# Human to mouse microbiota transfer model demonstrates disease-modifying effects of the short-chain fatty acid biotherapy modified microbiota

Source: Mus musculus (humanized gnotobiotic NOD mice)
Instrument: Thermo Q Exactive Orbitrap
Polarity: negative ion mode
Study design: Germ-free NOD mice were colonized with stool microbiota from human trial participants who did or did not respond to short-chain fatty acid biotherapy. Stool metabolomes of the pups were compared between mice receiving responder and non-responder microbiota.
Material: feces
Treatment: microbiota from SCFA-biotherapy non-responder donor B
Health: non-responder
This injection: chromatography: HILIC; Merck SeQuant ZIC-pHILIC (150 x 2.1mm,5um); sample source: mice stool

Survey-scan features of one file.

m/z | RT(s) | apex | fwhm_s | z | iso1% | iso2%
453.3575 | 189 | 7.1e5 | 6 | - | - | -
490.2786 | 189 | 6.3e5 | 5 | - | - | -
450.3325 | 189 | 6.2e5 | 4 | - | - | -
473.2752 | 189 | 5.9e5 | 9 | - | - | -
569.4746 | 189 | 5.4e5 | 7 | - | - | -
475.2876 | 190 | 3.1e6 | 14 | 1 | 44 | -
605.4421 | 190 | 8.6e5 | 7 | - | - | -
464.2909 | 190 | 8.5e5 | 7 | - | - | -
468.3039 | 190 | 7.8e5 | 9 | - | - | -
355.2640 | 190 | 6.1e5 | 7 | - | - | -
394.3319 | 190 | 5.1e5 | 5 | - | - | -
573.4510 | 190 | 2.4e6 | 16 | - | - | -
567.4616 | 191 | 3.2e6 | 15 | - | - | -
480.2862 | 191 | 1.3e6 | 9 | - | - | -
491.2811 | 191 | 1.1e6 | 5 | - | - | -
446.3339 | 191 | 8.8e5 | 6 | - | - | -
496.3148 | 191 | 8.0e5 | 6 | - | - | -
463.2882 | 192 | 2.7e6 | 13 | - | - | -
591.4618 | 192 | 2.1e6 | 15 | 1 | 46 | -
523.3062 | 192 | 2.0e6 | 12 | - | - | -
594.4812 | 192 | 1.7e6 | 13 | - | - | -
525.3235 | 192 | 1.2e6 | 8 | - | - | -
429.3726 | 192 | 1.1e6 | 7 | - | - | -
494.2973 | 194 | 2.1e6 | 5 | - | - | -
431.3154 | 194 | 1.5e6 | 7 | - | - | -
339.1991 | 194 | 1.5e6 | 8 | - | - | -
337.3105 | 195 | 3.1e6 | 9 | - | - | -
293.1761 | 196 | 2.6e6 | 15 | - | - | -
495.2771 | 196 | 2.5e6 | 8 | - | - | -
475.3419 | 196 | 2.4e6 | 6 | - | - | -
495.3105 | 197 | 3.0e6 | 12 | - | - | -
511.3054 | 197 | 1.9e6 | 8 | - | - | -
607.4570 | 198 | 2.4e6 | 11 | - | - | -
325.1834 | 200 | 2.7e6 | 11 | - | - | -
277.2329 | 201 | 3.2e6 | 6 | - | - | -
467.2753 | 204 | 3.0e6 | 13 | - | - | -
92.0656 | 211 | 3.2e6 | 27 | - | - | -
495.3088 | 215 | 2.3e6 | 4 | - | - | -
375.2530 | 218 | 1.9e6 | 9 | - | - | -
267.1959 | 218 | 1.7e6 | 8 | - | - | -
283.1910 | 219 | 2.9e6 | 21 | - | - | -
349.2374 | 219 | 2.3e6 | 10 | - | - | -
325.2377 | 220 | 2.9e6 | 4 | - | - | -
309.2224 | 220 | 2.8e6 | 18 | - | - | -
461.3619 | 220 | 2.7e6 | 11 | - | - | -
310.2119 | 221 | 3.2e6 | 15 | - | - | -
563.2666 | 221 | 2.6e6 | 11 | - | - | -
377.2323 | 222 | 3.0e6 | 33 | - | - | -
219.1749 | 222 | 2.2e6 | 14 | - | - | -
441.2997 | 224 | 2.2e6 | 14 | - | - | -
263.6319 | 225 | 2.8e6 | 13 | - | - | -
479.2822 | 225 | 2.7e6 | 12 | - | - | -
350.1940 | 225 | 2.4e6 | 6 | - | - | -
524.2994 | 226 | 2.4e6 | 14 | - | - | -
171.1387 | 227 | 3.3e6 | 14 | - | - | -
325.1834 | 227 | 1.6e6 | 17 | - | - | -
467.3037 | 228 | 2.6e6 | 14 | - | - | -
447.3461 | 230 | 2.7e6 | 52 | - | - | -
373.2372 | 230 | 2.2e6 | 8 | - | - | -
571.2871 | 230 | 1.9e6 | 8 | - | - | -
487.2932 | 230 | 1.8e6 | 9 | - | - | -
359.2223 | 230 | 1.7e6 | 19 | - | - | -
319.2210 | 231 | 2.0e6 | 8 | - | - | -
239.1649 | 231 | 1.5e6 | 8 | - | - | -
281.3065 | 232 | 3.2e6 | 14 | - | - | -
431.3154 | 232 | 2.7e6 | 24 | - | - | -
459.3746 | 232 | 2.5e6 | 11 | - | - | -
199.1337 | 233 | 3.2e6 | 22 | - | - | -
475.3411 | 234 | 2.5e6 | 39 | - | - | -
285.2063 | 234 | 2.0e6 | 9 | - | - | -
564.5073 | 235 | 2.2e6 | 11 | - | - | -
609.5087 | 235 | 1.9e6 | 7 | - | - | -
389.2702 | 236 | 2.4e6 | 14 | - | - | -
337.3111 | 236 | 2.2e6 | 12 | - | - | -
461.3625 | 236 | 2.1e6 | 24 | - | - | -
203.1013 | 236 | 1.8e6 | 5 | - | - | -
325.2017 | 237 | 2.6e6 | 62 | - | - | -
461.3274 | 237 | 1.9e6 | 5 | - | - | -
447.3108 | 238 | 2.8e6 | 56 | - | - | -
269.2120 | 238 | 2.5e6 | 11 | - | - | -
294.2155 | 238 | 2.1e6 | 13 | - | - | -
322.7454 | 238 | 2.0e6 | 7 | - | - | -
330.1339 | 238 | 1.9e6 | 17 | - | - | -
359.2802 | 238 | 1.6e6 | 4 | - | - | -
291.1363 | 239 | 3.0e6 | 8 | - | - | -
478.2943 | 239 | 2.1e6 | 11 | - | - | -
436.2822 | 241 | 2.1e6 | 44 | - | - | -
515.3002 | 242 | 2.5e6 | 14 | - | - | -
579.2696 | 243 | 2.9e6 | 5 | - | - | -
143.1075 | 243 | 2.8e6 | 61 | - | - | -
281.2899 | 244 | 3.1e6 | 13 | - | - | -
281.1894 | 244 | 3.0e6 | 13 | - | - | -
395.2425 | 245 | 1.7e6 | 10 | - | - | -
259.2062 | 245 | 1.6e6 | 7 | - | - | -
391.2111 | 246 | 3.2e6 | 20 | - | - | -
476.2394 | 246 | 2.5e6 | 39 | - | - | -
309.2225 | 246 | 2.2e6 | 9 | - | - | -
325.2379 | 247 | 2.6e6 | 9 | - | - | -
92.0657 | 247 | 1.4e6 | 31 | - | - | -
373.2373 | 248 | 2.0e6 | 11 | - | - | -
94.9803 | 248 | 1.5e6 | 12 | - | - | -
254.1250 | 248 | 2.5e6 | 15 | - | - | -
332.2522 | 248 | 2.1e6 | 7 | - | - | -
477.3568 | 249 | 2.1e6 | 16 | - | - | -
487.3049 | 249 | 2.1e6 | 14 | - | - | -
316.2572 | 250 | 2.6e6 | 26 | - | - | -
486.2582 | 250 | 2.4e6 | 23 | - | - | -
239.2014 | 251 | 2.6e6 | 19 | - | - | -
283.1907 | 251 | 1.9e6 | 11 | - | - | -
376.1874 | 251 | 1.9e6 | 7 | - | - | -
425.2517 | 252 | 3.2e6 | 22 | - | - | -
649.3445 | 252 | 2.8e6 | 39 | - | - | -
637.5387 | 252 | 2.1e6 | 14 | - | - | -
301.1656 | 252 | 1.8e6 | 5 | - | - | -
473.3286 | 252 | 1.8e6 | 7 | - | - | -
471.3128 | 252 | 1.7e6 | 12 | - | - | -
307.1911 | 252 | 1.7e6 | 8 | - | - | -
269.1756 | 253 | 3.2e6 | 18 | - | - | -
247.1624 | 253 | 2.8e6 | 14 | - | - | -
275.2018 | 253 | 2.6e6 | 9 | - | - | -
305.1750 | 253 | 1.9e6 | 4 | - | - | -
324.2175 | 253 | 1.8e6 | 15 | - | - | -
187.5901 | 253 | 1.6e6 | 19 | - | - | -
359.2225 | 253 | 1.6e6 | 5 | - | - | -
557.3294 | 253 | 1.6e6 | 10 | - | - | -
349.6923 | 254 | 2.5e6 | 25 | - | - | -
455.3524 | 254 | 1.5e6 | 9 | - | - | -
518.3193 | 255 | 2.8e6 | 52 | - | - | -
512.2686 | 255 | 2.5e6 | 34 | - | - | -
373.1691 | 255 | 2.3e6 | 9 | - | - | -
309.2226 | 255 | 1.8e6 | 20 | - | - | -
480.3114 | 256 | 3.0e6 | 34 | - | - | -
478.2932 | 256 | 2.6e6 | 11 | - | - | -
423.2025 | 256 | 2.0e6 | 6 | - | - | -
343.2284 | 256 | 1.9e6 | 8 | - | - | -
594.2777 | 256 | 1.8e6 | 23 | - | - | -
593.3332 | 257 | 3.1e6 | 22 | - | - | -
606.4084 | 257 | 2.2e6 | 42 | - | - | -
328.2201 | 257 | 1.7e6 | 12 | - | - | -
268.1681 | 257 | 1.6e6 | 9 | - | - | -
223.1336 | 257 | 1.4e6 | 7 | - | - | -
94.9804 | 257 | 1.3e6 | 9 | - | - | -
313.1081 | 257 | 2.9e6 | 33 | - | - | -
281.1972 | 257 | 2.5e6 | 14 | - | - | -
281.2898 | 257 | 2.2e6 | 5 | - | - | -
353.2331 | 257 | 1.9e6 | 7 | - | - | -
401.2531 | 257 | 1.8e6 | 36 | - | - | -
285.2699 | 257 | 1.8e6 | 8 | - | - | -
242.1754 | 257 | 1.7e6 | 19 | - | - | -
183.1024 | 258 | 2.3e6 | 17 | - | - | -
277.1739 | 258 | 2.1e6 | 33 | - | - | -
450.2606 | 259 | 2.1e6 | 9 | - | - | -
392.2883 | 260 | 2.8e6 | 43 | - | - | -
377.1996 | 260 | 2.0e6 | 14 | - | - | -
261.1781 | 260 | 1.3e6 | 10 | - | - | -
129.0919 | 260 | 1.2e6 | 10 | - | - | -
459.3753 | 261 | 3.0e6 | 27 | - | - | -
263.6321 | 261 | 2.6e6 | 27 | - | - | -
255.6342 | 262 | 2.5e6 | 20 | - | - | -
277.1566 | 262 | 2.4e6 | 19 | - | - | -
389.2707 | 262 | 2.4e6 | 25 | - | - | -
454.2834 | 262 | 2.2e6 | 16 | - | - | -
305.1746 | 262 | 1.9e6 | 11 | - | - | -
285.2066 | 262 | 1.8e6 | 30 | - | - | -
321.2066 | 262 | 1.6e6 | 23 | - | - | -
441.1938 | 263 | 1.8e6 | 18 | - | - | -
571.2853 | 263 | 1.6e6 | 9 | - | - | -
636.5280 | 263 | 1.4e6 | 5 | - | - | -
214.1085 | 263 | 1.4e6 | 18 | - | - | -
142.0996 | 263 | 1.4e6 | 14 | - | - | -
569.3054 | 264 | 2.7e6 | 9 | - | - | -
265.2168 | 264 | 1.9e6 | 9 | - | - | -
253.1440 | 264 | 1.5e6 | 11 | - | - | -
354.2724 | 264 | 1.4e6 | 14 | - | - | -
158.1263 | 264 | 1.2e6 | 9 | - | - | -
246.1546 | 264 | 1.1e6 | 8 | - | - | -
469.3313 | 265 | 2.0e6 | 27 | - | - | -
250.1534 | 266 | 3.1e6 | 8 | - | - | -
498.2926 | 266 | 2.0e6 | 12 | - | - | -
512.3332 | 266 | 1.5e6 | 14 | - | - | -
489.2814 | 266 | 2.1e6 | 19 | - | - | -
461.3616 | 266 | 1.9e6 | 14 | - | - | -
94.9804 | 266 | 1.7e6 | 16 | - | - | -
405.1916 | 267 | 2.5e6 | 6 | - | - | -
272.0932 | 267 | 2.3e6 | 12 | - | - | -
519.2822 | 267 | 2.2e6 | 14 | - | - | -
594.7792 | 267 | 2.2e6 | 9 | - | - | -
795.4529 | 268 | 1.7e6 | 4 | - | - | -
169.0868 | 268 | 1.5e6 | 12 | - | - | -
213.1130 | 268 | 1.3e6 | 5 | - | - | -
225.1604 | 268 | 1.1e6 | 16 | - | - | -
472.3504 | 269 | 3.2e6 | 17 | - | - | -
298.1750 | 269 | 2.6e6 | 20 | - | - | -
298.1312 | 269 | 2.0e6 | 11 | - | - | -
390.2025 | 269 | 1.9e6 | 23 | - | - | -
297.6578 | 269 | 1.8e6 | 6 | - | - | -
283.1899 | 269 | 1.7e6 | 6 | - | - | -
260.6222 | 269 | 1.7e6 | 16 | - | - | -
218.1116 | 269 | 1.5e6 | 9 | - | - | -
442.2806 | 270 | 2.6e6 | 23 | - | - | -
475.2565 | 270 | 2.4e6 | 21 | - | - | -
188.0959 | 270 | 1.7e6 | 10 | - | - | -
256.1398 | 270 | 1.4e6 | 10 | - | - | -
477.3571 | 270 | 1.4e6 | 7 | - | - | -
455.3521 | 270 | 1.2e6 | 12 | - | - | -
439.1787 | 271 | 2.0e6 | 6 | - | - | -
368.2151 | 271 | 1.7e6 | 14 | - | - | -
271.1289 | 271 | 1.0e6 | 8 | - | - | -
281.2807 | 272 | 2.6e6 | 7 | - | - | -
244.6231 | 272 | 1.5e6 | 12 | - | - | -
300.1929 | 272 | 1.4e6 | 14 | - | - | -
249.1627 | 273 | 1.6e6 | 14 | - | - | -
363.2174 | 273 | 1.6e6 | 14 | - | - | -
911.4960 | 273 | 1.2e6 | 5 | - | - | -
504.3397 | 274 | 2.3e6 | 20 | - | - | -
377.2895 | 274 | 1.6e6 | 4 | - | - | -
487.3060 | 274 | 1.6e6 | 8 | - | - | -
220.6369 | 274 | 1.5e6 | 14 | - | - | -
277.2331 | 274 | 1.5e6 | 12 | - | - | -
301.1440 | 275 | 2.4e6 | 18 | - | - | -
675.3031 | 275 | 2.3e6 | 19 | - | - | -
596.3549 | 275 | 2.1e6 | 17 | - | - | -
286.1780 | 275 | 2.1e6 | 22 | - | - | -
332.2519 | 275 | 2.0e6 | 10 | - | - | -
267.1343 | 275 | 1.8e6 | 14 | - | - | -
493.2944 | 275 | 1.6e6 | 7 | - | - | -
365.2322 | 275 | 1.6e6 | 12 | - | - | -
276.1204 | 275 | 1.4e6 | 6 | - | - | -
311.1627 | 275 | 1.2e6 | 6 | - | - | -
519.3271 | 276 | 2.0e6 | 26 | - | - | -
241.0985 | 276 | 1.9e6 | 13 | - | - | -
277.2013 | 276 | 1.7e6 | 10 | - | - | -
397.2224 | 276 | 1.6e6 | 13 | - | - | -
279.0871 | 276 | 1.0e6 | 5 | - | - | -
941.5085 | 276 | 2.2e6 | 17 | - | - | -
207.6198 | 276 | 2.2e6 | 7 | - | - | -
226.1107 | 276 | 2.1e6 | 6 | - | - | -
394.2304 | 276 | 1.9e6 | 23 | - | - | -
242.1758 | 276 | 1.7e6 | 14 | - | - | -
167.0198 | 276 | 1.2e6 | 4 | - | - | -
475.3052 | 276 | 1.1e6 | 5 | - | - | -
375.2746 | 277 | 2.7e6 | 36 | - | - | -
425.2894 | 277 | 2.1e6 | 10 | - | - | -
197.1181 | 277 | 1.8e6 | 46 | - | - | -
187.5901 | 277 | 1.6e6 | 11 | - | - | -
374.1715 | 277 | 1.5e6 | 8 | - | - | -
239.8048 | 277 | 1.3e6 | 6 | - | - | -
440.2670 | 278 | 3.0e6 | 23 | - | - | -
115.0762 | 278 | 2.3e6 | 9 | - | - | -
473.2757 | 278 | 2.2e6 | 10 | - | - | -
235.6161 | 278 | 2.2e6 | 14 | - | - | -
303.0901 | 278 | 2.1e6 | 9 | - | - | -
379.1028 | 278 | 2.1e6 | 11 | - | - | -
277.1280 | 278 | 2.0e6 | 12 | - | - | -
648.3184 | 278 | 1.9e6 | 15 | - | - | -
371.1823 | 278 | 1.4e6 | 6 | - | - | -
558.2673 | 279 | 2.9e6 | 13 | 2 | 42 | -
478.2500 | 279 | 2.8e6 | 14 | - | - | -
219.0860 | 279 | 2.8e6 | 14 | - | - | -
289.1119 | 279 | 2.4e6 | 18 | - | - | -
224.6449 | 279 | 1.4e6 | 5 | - | - | -
519.2833 | 279 | 1.4e6 | 5 | - | - | -
472.2093 | 279 | 1.4e6 | 12 | - | - | -
384.2106 | 279 | 1.4e6 | 8 | - | - | -
271.1551 | 280 | 3.0e6 | 8 | - | - | -
340.1871 | 280 | 1.8e6 | 10 | - | - | -
413.2531 | 280 | 1.6e6 | 14 | - | - | -
293.1505 | 280 | 1.6e6 | 9 | - | - | -
209.0827 | 280 | 1.5e6 | 10 | - | - | -
242.1409 | 280 | 1.4e6 | 8 | - | - | -
218.1121 | 280 | 1.3e6 | 9 | - | - | -
404.2098 | 280 | 1.3e6 | 6 | - | - | -
275.1313 | 280 | 1.2e6 | 7 | - | - | -
387.2381 | 281 | 3.3e6 | 15 | - | - | -
417.2482 | 281 | 3.3e6 | 6 | - | - | -
309.1459 | 281 | 3.2e6 | 11 | - | - | -
245.6443 | 281 | 3.0e6 | 3 | - | - | -
236.6227 | 281 | 2.9e6 | 7 | - | - | -
163.1051 | 281 | 2.8e6 | 5 | - | - | -
222.5931 | 281 | 2.8e6 | 5 | - | - | -
489.2712 | 281 | 2.7e6 | 5 | - | - | -
317.1968 | 281 | 2.7e6 | 6 | - | - | -
403.2317 | 281 | 2.6e6 | 5 | - | - | -
357.2278 | 281 | 2.4e6 | 11 | - | - | -
188.0960 | 281 | 2.4e6 | 9 | - | - | -
426.2219 | 281 | 2.2e6 | 6 | - | - | -
553.3237 | 281 | 2.2e6 | 9 | - | - | -
329.1970 | 281 | 2.1e6 | 14 | - | - | -
201.1131 | 281 | 2.1e6 | 11 | - | - | -
434.2562 | 281 | 2.1e6 | 4 | - | - | -
323.1858 | 281 | 2.0e6 | 14 | - | - | -
203.1002 | 281 | 1.9e6 | 11 | - | - | -
199.1156 | 281 | 1.8e6 | 17 | - | - | -
315.1813 | 281 | 1.8e6 | 8 | - | - | -
271.1290 | 281 | 1.7e6 | 8 | - | - | -
205.0987 | 281 | 1.7e6 | 5 | - | - | -
389.1949 | 281 | 1.7e6 | 8 | - | - | -
222.6070 | 281 | 1.7e6 | 10 | - | - | -
201.6015 | 281 | 1.6e6 | 13 | - | - | -
213.1132 | 281 | 1.6e6 | 6 | - | - | -
154.0624 | 281 | 1.5e6 | 8 | - | - | -
419.1832 | 281 | 1.5e6 | 14 | - | - | -
411.2065 | 281 | 1.4e6 | 10 | - | - | -
293.1331 | 282 | 3.3e6 | 6 | - | - | -
223.6147 | 282 | 3.2e6 | 5 | - | - | -
203.1287 | 282 | 3.1e6 | 11 | - | - | -
448.2372 | 282 | 3.0e6 | 5 | - | - | -
255.1600 | 282 | 2.9e6 | 15 | - | - | -
539.2500 | 282 | 2.8e6 | 5 | - | - | -
327.1808 | 282 | 2.7e6 | 11 | - | - | -
191.1002 | 282 | 2.6e6 | 4 | - | - | -
222.1183 | 282 | 2.6e6 | 6 | - | - | -
445.2431 | 282 | 2.5e6 | 7 | - | - | -
211.0980 | 282 | 2.5e6 | 9 | - | - | -
205.1154 | 282 | 2.5e6 | 5 | - | - | -
199.0975 | 282 | 2.4e6 | 8 | - | - | -
207.0860 | 282 | 2.4e6 | 6 | - | - | -
365.1962 | 282 | 2.3e6 | 21 | - | - | -
379.2121 | 282 | 2.3e6 | 8 | - | - | -
228.0911 | 282 | 2.3e6 | 12 | - | - | -
350.6640 | 282 | 2.3e6 | 5 | - | - | -
164.1129 | 282 | 2.3e6 | 5 | - | - | -
330.2025 | 282 | 2.3e6 | 12 | - | - | -
390.1669 | 282 | 2.2e6 | 6 | - | - | -
120.0124 | 282 | 2.2e6 | 5 | - | - | -
299.1861 | 282 | 2.2e6 | 13 | - | - | -
355.2123 | 282 | 2.1e6 | 8 | - | - | -
540.2557 | 282 | 2.1e6 | 6 | - | - | -
202.1285 | 282 | 2.1e6 | 6 | - | - | -
199.5860 | 282 | 2.1e6 | 5 | - | - | -
561.4877 | 282 | 1.9e6 | 5 | - | - | -
371.2069 | 282 | 1.9e6 | 5 | - | - | -
185.1183 | 282 | 1.9e6 | 8 | - | - | -
183.1025 | 282 | 1.9e6 | 14 | - | - | -
446.2227 | 282 | 1.8e6 | 7 | - | - | -
426.1932 | 282 | 1.8e6 | 5 | - | - | -
431.2280 | 282 | 1.7e6 | 6 | - | - | -
299.1316 | 282 | 1.6e6 | 15 | - | - | -
397.1857 | 282 | 1.5e6 | 7 | - | - | -
399.2384 | 282 | 1.4e6 | 5 | - | - | -
428.2084 | 282 | 1.3e6 | 5 | - | - | -
298.1316 | 282 | 1.3e6 | 9 | - | - | -
326.1719 | 282 | 1.3e6 | 12 | - | - | -
416.2445 | 282 | 1.3e6 | 7 | - | - | -
367.8429 | 282 | 1.3e6 | 7 | - | - | -
207.1129 | 282 | 1.2e6 | 9 | - | - | -
415.2329 | 282 | 1.2e6 | 13 | - | - | -
295.1302 | 283 | 3.2e6 | 7 | - | - | -
128.0841 | 283 | 2.7e6 | 5 | - | - | -
193.0703 | 283 | 2.6e6 | 6 | - | - | -
479.2377 | 283 | 2.2e6 | 6 | - | - | -
487.2355 | 283 | 2.2e6 | 5 | - | - | -
277.1213 | 283 | 2.2e6 | 8 | - | - | -
369.1916 | 283 | 2.0e6 | 17 | - | - | -
212.0889 | 283 | 1.9e6 | 5 | - | - | -
455.1740 | 283 | 1.8e6 | 6 | - | - | -
202.0755 | 283 | 1.8e6 | 4 | - | - | -
373.2221 | 283 | 1.7e6 | 8 | - | - | -
235.1522 | 283 | 1.6e6 | 8 | - | - | -
279.2837 | 283 | 1.5e6 | 6 | - | - | -
247.6150 | 283 | 1.4e6 | 10 | - | - | -
157.0867 | 283 | 1.4e6 | 9 | - | - | -
192.1075 | 283 | 1.3e6 | 4 | - | - | -
245.1386 | 283 | 1.2e6 | 11 | - | - | -
490.2184 | 284 | 3.2e6 | 47 | - | - | -
522.2400 | 284 | 2.1e6 | 5 | - | - | -
469.2239 | 284 | 1.9e6 | 8 | - | - | -
170.0946 | 284 | 1.7e6 | 9 | - | - | -
433.3318 | 284 | 1.4e6 | 10 | - | - | -
235.0808 | 285 | 1.4e6 | 4 | - | - | -
488.2365 | 285 | 1.2e6 | 6 | - | - | -
171.1390 | 285 | 9.1e5 | 8 | - | - | -
225.1607 | 287 | 1.4e6 | 10 | - | - | -
480.3107 | 287 | 1.0e6 | 8 | - | - | -
298.1162 | 287 | 9.6e5 | 8 | - | - | -
491.2255 | 287 | 8.8e5 | 7 | - | - | -
515.2972 | 288 | 3.3e6 | 14 | - | - | -
429.2029 | 288 | 9.5e5 | 7 | - | - | -
442.2799 | 288 | 9.5e5 | 8 | - | - | -
374.1713 | 289 | 1.7e6 | 8 | - | - | -
389.2716 | 289 | 1.4e6 | 9 | - | - | -
457.2392 | 289 | 1.3e6 | 13 | - | - | -
447.3109 | 289 | 1.0e6 | 10 | - | - | -
439.1759 | 289 | 9.1e5 | 9 | - | - | -
463.3415 | 289 | 7.8e5 | 5 | - | - | -
484.3149 | 289 | 7.6e5 | 8 | - | - | -
435.8634 | 289 | 7.1e5 | 6 | - | - | -
355.1027 | 289 | 5.5e5 | 5 | - | - | -
390.2027 | 290 | 1.5e6 | 10 | - | - | -
463.3056 | 290 | 1.3e6 | 10 | - | - | -
339.0720 | 290 | 6.5e5 | 5 | - | - | -
519.2824 | 291 | 1.2e6 | 10 | - | - | -
563.3221 | 291 | 1.1e6 | 5 | - | - | -
405.0492 | 291 | 1.1e6 | 8 | - | - | -
233.6045 | 291 | 9.4e5 | 5 | - | - | -
299.1308 | 291 | 7.4e5 | 7 | - | - | -
179.0348 | 292 | 1.5e6 | 10 | - | - | -
219.1752 | 292 | 1.0e6 | 10 | - | - | -
459.3750 | 292 | 1.0e6 | 11 | - | - | -
377.2906 | 292 | 1.0e6 | 7 | - | - | -
